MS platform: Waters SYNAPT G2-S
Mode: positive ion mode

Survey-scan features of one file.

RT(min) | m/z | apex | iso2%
0.55 | 120.005 | 2.8e2 | -
0.55 | 100.926 | 2.6e2 | -
0.55 | 192.143 | 2.2e2 | -
0.55 | 154.976 | 2.1e2 | -
0.55 | 201.861 | 9.5e1 | -
0.57 | 171.144 | 4.5e2 | -
0.57 | 112.961 | 2.2e2 | -
0.57 | 309.940 | 1.8e2 | -
0.59 | 193.927 | 2.5e2 | -
0.59 | 96.930 | 8.4e1 | -
0.61 | 143.953 | 2.0e2 | -
0.61 | 236.937 | 1.8e2 | -
0.61 | 138.961 | 1.7e2 | -
0.61 | 112.965 | 1.6e2 | -
0.64 | 192.935 | 3.1e2 | -
0.64 | 99.962 | 2.6e2 | -
0.64 | 78.977 | 1.0e2 | -
0.64 | 56.936 | 7.1e1 | -
0.68 | 181.105 | 2.4e2 | -
0.68 | 126.980 | 2.0e2 | -
0.68 | 197.125 | 2.0e2 | -
0.68 | 280.868 | 1.4e2 | -
0.70 | 136.916 | 2.3e2 | -
0.70 | 161.007 | 2.2e2 | -
0.72 | 192.141 | 1.9e2 | -
0.72 | 250.897 | 1.6e2 | -
0.72 | 135.986 | 1.5e2 | -
0.72 | 204.112 | 1.5e2 | -
0.74 | 172.972 | 3.6e2 | -
0.74 | 177.122 | 2.6e2 | -
0.74 | 191.144 | 2.3e2 | -
0.74 | 229.137 | 2.0e2 | -
0.74 | 90.897 | 8.2e1 | -
0.76 | 142.955 | 2.1e2 | -
0.76 | 186.895 | 1.2e2 | -
0.76 | 135.074 | 9.5e1 | -
0.76 | 302.078 | 9.5e1 | -
0.78 | 136.925 | 2.5e2 | -
0.78 | 161.091 | 2.3e2 | -
0.78 | 430.248 | 1.7e2 | -
